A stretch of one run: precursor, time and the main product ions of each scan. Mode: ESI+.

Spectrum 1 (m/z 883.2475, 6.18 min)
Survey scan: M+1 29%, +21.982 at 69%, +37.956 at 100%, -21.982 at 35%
238.054 <16>
260.041 <7>
431.153 <2>
453.119 <95>
475.101 <7>
607.120 <5>
668.181 <100>
708.130 <2>

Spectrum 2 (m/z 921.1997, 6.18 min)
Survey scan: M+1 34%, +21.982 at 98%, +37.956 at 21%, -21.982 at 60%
453.122 <4>
491.064 <14>
645.080 <4>
668.174 <13>
706.138 <100>
921.211 <9>

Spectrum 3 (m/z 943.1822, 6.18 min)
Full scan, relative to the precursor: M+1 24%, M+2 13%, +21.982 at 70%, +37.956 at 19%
491.061 <2>
513.061 <4>
667.067 <2>
706.130 <7>
728.123 <100>
882.115 <2>
921.198 <2>
943.171 <28>

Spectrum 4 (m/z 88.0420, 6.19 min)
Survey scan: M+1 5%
42.037 <21>
43.020 <100>
45.000 <21>
46.064 <21>
47.022 <21>
47.989 <25>
48.937 <21>
50.070 <21>
53.054 <21>
53.999 <25>
62.025 <21>
63.015 <21>
64.900 <21>
68.966 <21>
69.924 <21>
70.028 <21>
71.067 <21>
71.992 <21>
76.920 <21>
79.027 <21>
81.040 <21>
81.937 <25>
85.000 <21>
86.079 <21>

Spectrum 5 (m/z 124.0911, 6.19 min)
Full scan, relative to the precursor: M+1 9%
42.035 <100>

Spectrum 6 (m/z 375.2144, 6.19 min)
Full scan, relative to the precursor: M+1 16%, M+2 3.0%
60.046 <14>
70.065 <23>
74.062 <11>
86.061 <8>
112.092 <11>
113.075 <14>
114.057 <7>
115.090 <20>
116.073 <10>
130.063 <13>
157.110 <5>
158.096 <55>
175.126 <60>
183.081 <7>
200.110 <5>
201.105 <5>
202.123 <8>
203.103 <5>
220.009 <5>
224.109 <5>
227.107 <5>
241.139 <5>
245.131 <35>
259.149 <10>
313.173 <8>
340.174 <9>
357.196 <20>
375.211 <100>

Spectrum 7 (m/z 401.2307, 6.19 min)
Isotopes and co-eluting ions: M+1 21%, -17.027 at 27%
70.065 <19>
102.059 <12>
112.092 <12>
113.078 <6>
115.087 <22>
116.074 <20>
130.055 <9>
136.934 <6>
140.083 <12>
158.096 <12>
161.968 <6>
171.080 <6>
175.132 <6>
186.014 <6>
192.964 <6>
197.998 <6>
210.971 <9>
245.136 <9>
255.157 <16>
258.170 <6>
286.161 <46>
304.174 <20>
322.012 <15>
340.021 <25>
358.041 <12>
375.206 <16>
383.221 <15>
401.234 <100>

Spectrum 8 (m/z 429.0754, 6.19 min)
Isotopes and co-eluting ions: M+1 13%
70.063 <11>
116.076 <27>
136.932 <11>
140.085 <11>
170.016 <97>
192.974 <11>
197.991 <22>
210.977 <27>
228.983 <11>
244.133 <11>
252.985 <11>
254.027 <32>
258.174 <11>
260.036 <11>
268.006 <22>
270.011 <11>
273.984 <11>
296.030 <16>
311.986 <11>
324.037 <30>
326.989 <11>
332.206 <11>
340.013 <11>
342.045 <16>
350.013 <16>
368.016 <100>
386.035 <71>
401.231 <27>

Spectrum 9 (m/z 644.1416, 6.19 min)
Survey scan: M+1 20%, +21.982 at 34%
40.988 <2>
46.918 <2>
95.956 <2>
122.980 <2>
170.025 <2>
199.864 <2>
254.014 <4>
258.107 <2>
267.989 <2>
280.119 <2>
312.189 <2>
315.960 <2>
324.045 <2>
346.978 <4>
349.133 <2>
350.024 <2>
364.991 <6>
368.018 <6>
377.037 <4>
379.316 <2>
381.199 <2>
382.988 <2>
408.027 <53>
426.052 <4>
429.080 <4>
429.269 <4>
451.078 <4>
469.082 <100>

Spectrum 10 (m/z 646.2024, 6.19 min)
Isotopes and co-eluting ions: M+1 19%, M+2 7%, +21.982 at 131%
62.058 <3>
86.099 <3>
198.062 <3>
216.070 <100>
408.018 <7>
409.032 <3>
410.039 <3>
426.041 <3>
431.138 <7>
461.102 <3>
469.082 <8>
644.349 <3>

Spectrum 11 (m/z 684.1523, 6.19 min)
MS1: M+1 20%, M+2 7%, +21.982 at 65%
198.058 <4>
216.076 <7>
221.090 <3>
238.054 <3>
254.027 <7>
346.975 <4>
355.082 <4>
364.986 <4>
377.037 <3>
408.024 <42>
426.049 <3>
429.098 <6>
469.079 <100>
623.091 <3>
684.151 <23>

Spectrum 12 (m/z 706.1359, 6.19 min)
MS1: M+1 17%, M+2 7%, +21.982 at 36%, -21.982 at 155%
52.017 <2>
59.909 <2>
63.926 <2>
171.057 <2>
176.993 <2>
194.904 <2>
195.012 <4>
234.115 <2>
238.050 <9>
239.057 <4>
254.034 <9>
258.118 <2>
260.036 <2>
269.252 <2>
276.011 <31>
337.959 <6>
346.967 <4>
368.965 <9>
399.016 <4>
408.047 <4>
430.009 <30>
469.082 <15>
491.064 <100>
584.019 <4>
645.077 <6>
667.067 <4>
691.855 <4>
706.130 <27>

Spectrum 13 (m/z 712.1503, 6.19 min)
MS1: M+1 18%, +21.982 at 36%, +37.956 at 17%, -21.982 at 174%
238.052 <2>
260.038 <3>
491.082 <3>
497.083 <100>
651.076 <3>

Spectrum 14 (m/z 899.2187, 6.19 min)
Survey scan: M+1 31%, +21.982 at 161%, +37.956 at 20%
258.116 <3>
408.027 <3>
436.001 <3>
454.113 <3>
469.082 <16>
497.077 <21>
623.083 <5>
684.140 <100>
712.152 <3>
722.095 <3>
776.967 <3>
899.227 <7>

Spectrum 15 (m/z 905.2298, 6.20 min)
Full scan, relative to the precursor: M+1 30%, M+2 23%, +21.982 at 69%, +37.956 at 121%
238.056 <3>
260.032 <5>
475.104 <43>
629.114 <3>
684.158 <5>
690.152 <100>
712.148 <2>
899.530 <2>
905.217 <15>

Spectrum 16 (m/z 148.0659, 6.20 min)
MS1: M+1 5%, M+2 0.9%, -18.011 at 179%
41.041 <7>
56.052 <26>
84.048 <100>

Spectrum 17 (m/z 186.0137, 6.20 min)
56.965 <7>
58.067 <4>
61.951 <2>
65.965 <2>
67.981 <4>
70.065 <100>
71.054 <2>
72.963 <2>
74.028 <9>
81.035 <2>
82.050 <2>
83.064 <2>
84.047 <2>
84.997 <2>
86.062 <2>
88.041 <4>
93.057 <2>
96.015 <4>
97.069 <2>
100.987 <2>
102.977 <2>
106.070 <2>
113.075 <24>
114.029 <2>
116.076 <4>
121.994 <7>
127.008 <2>
140.003 <11>

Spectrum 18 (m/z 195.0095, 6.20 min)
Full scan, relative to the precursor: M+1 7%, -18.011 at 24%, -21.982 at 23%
45.036 <100>
52.955 <50>
57.073 <50>
60.986 <50>
86.094 <50>
93.038 <50>
121.992 <50>
126.877 <50>
127.007 <50>
127.910 <43>
128.049 <43>
129.957 <43>
134.013 <43>
135.033 <43>
136.169 <43>
136.906 <43>
140.002 <43>
140.894 <43>
143.861 <43>
145.065 <43>
146.106 <43>
147.085 <43>
149.125 <43>
152.024 <43>
153.957 <43>
154.135 <50>
161.084 <50>
162.040 <43>

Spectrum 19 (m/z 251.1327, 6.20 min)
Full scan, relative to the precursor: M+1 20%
41.041 <9>
44.050 <9>
59.049 <9>
68.051 <19>
69.035 <28>
70.067 <9>
72.043 <9>
73.047 <9>
84.044 <100>
85.033 <9>
86.064 <19>
87.047 <19>
87.999 <9>
95.010 <9>
98.067 <19>
101.041 <19>
110.066 <19>
114.059 <19>
122.084 <19>
124.076 <19>
130.051 <94>
142.091 <19>
152.076 <19>
170.086 <28>
188.094 <19>
196.976 <28>
198.088 <19>
223.990 <46>

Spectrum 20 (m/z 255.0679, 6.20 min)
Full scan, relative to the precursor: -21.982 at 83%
43.018 <3>
45.031 <3>
55.021 <5>
57.034 <8>
61.025 <3>
69.035 <3>
71.013 <5>
73.030 <5>
78.036 <5>
80.050 <5>
84.048 <8>
85.030 <5>
87.048 <3>
89.014 <3>
95.001 <3>
97.028 <3>
98.982 <3>
106.033 <11>
109.994 <5>
115.041 <5>
123.058 <100>
126.024 <5>
130.053 <3>
133.029 <3>
150.062 <3>
151.000 <3>
153.039 <5>
164.053 <3>

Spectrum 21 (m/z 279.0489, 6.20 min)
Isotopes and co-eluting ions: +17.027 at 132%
57.070 <20>
98.979 <4>
149.027 <100>
201.056 <14>
219.028 <7>

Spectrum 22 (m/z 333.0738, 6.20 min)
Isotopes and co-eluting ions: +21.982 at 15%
84.047 <2>
96.016 <2>
98.992 <2>
101.021 <2>
108.046 <2>
121.997 <6>
124.009 <3>
140.005 <20>
140.989 <2>
149.029 <6>
168.005 <22>
168.992 <2>
186.014 <100>
204.034 <5>
269.058 <2>
279.109 <2>
282.068 <2>
287.075 <2>
297.052 <3>
315.069 <4>

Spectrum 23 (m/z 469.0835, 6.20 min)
87.102 <11>
111.071 <11>
114.119 <11>
121.992 <22>
124.009 <11>
140.007 <33>
141.111 <11>
168.010 <22>
186.012 <100>
194.038 <11>
204.016 <11>
210.971 <11>
241.165 <11>
244.144 <11>
254.030 <44>
263.312 <11>
290.335 <11>
290.938 <11>
315.978 <22>
333.150 <11>
333.979 <11>
339.159 <11>
346.968 <62>
364.992 <93>
383.018 <33>
408.039 <55>
426.041 <22>
451.090 <22>

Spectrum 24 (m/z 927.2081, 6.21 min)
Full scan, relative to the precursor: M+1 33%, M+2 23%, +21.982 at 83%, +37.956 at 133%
335.061 <3>
348.086 <16>
439.133 <4>
497.084 <26>
620.120 <3>
651.074 <7>
712.138 <100>
713.751 <3>
786.185 <5>
786.477 <3>
866.164 <3>
927.206 <52>

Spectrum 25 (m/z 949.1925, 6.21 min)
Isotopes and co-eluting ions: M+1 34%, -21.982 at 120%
251.084 <1>
497.078 <1>
550.946 <2>
612.017 <1>
673.066 <1>
712.138 <4>
731.841 <1>
734.132 <30>
850.314 <1>
888.145 <3>
924.051 <1>
927.210 <2>
927.617 <1>
946.286 <1>
949.190 <100>

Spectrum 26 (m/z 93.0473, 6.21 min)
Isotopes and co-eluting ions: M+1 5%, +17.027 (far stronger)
42.036 <43>
43.982 <43>
46.012 <43>
49.063 <43>
49.942 <50>
52.955 <43>
59.914 <43>
60.968 <43>
66.035 <100>
67.045 <43>
70.071 <50>
72.043 <43>
74.091 <43>
79.010 <43>
79.914 <43>
81.016 <43>
82.027 <43>
82.991 <43>
85.113 <43>
91.076 <43>
93.047 <100>

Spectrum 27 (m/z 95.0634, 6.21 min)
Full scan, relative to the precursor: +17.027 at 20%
41.041 <100>
41.950 <21>
46.940 <21>
52.023 <21>
54.034 <75>
59.015 <21>
67.050 <25>
68.051 <25>
69.958 <21>
73.024 <21>
77.090 <21>
79.065 <21>
81.048 <21>
82.914 <21>
83.068 <21>
84.889 <25>
85.063 <21>
87.052 <25>
95.062 <75>

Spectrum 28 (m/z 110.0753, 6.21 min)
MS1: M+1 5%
42.035 <4>
43.046 <3>
49.063 <3>
54.034 <5>
55.044 <3>
56.050 <100>
66.035 <39>
69.047 <10>
81.045 <40>
82.055 <32>
83.060 <78>
93.047 <46>
110.076 <11>

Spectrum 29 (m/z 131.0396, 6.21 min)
41.040 <11>
42.042 <8>
44.015 <4>
45.034 <4>
56.051 <29>
57.052 <24>
66.036 <4>
71.018 <6>
82.055 <4>
83.068 <4>
84.046 <36>
85.050 <100>
86.034 <4>
93.047 <6>

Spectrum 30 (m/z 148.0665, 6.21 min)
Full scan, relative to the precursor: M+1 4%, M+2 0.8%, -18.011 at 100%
41.040 <12>
56.051 <38>
84.047 <100>

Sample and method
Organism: Homo sapiens
Acquired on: ABI Sciex 6600 TripleTOF
Material: breast cancer cells
Genotype: YEATS5 knockdown
Strain: MCF-7
Sample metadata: sample source: MCF-7 cell; chromatography: Reversed phase; ACQUITY UPLC BEH Amide (100 x 2.1mm,1.7um)
Study: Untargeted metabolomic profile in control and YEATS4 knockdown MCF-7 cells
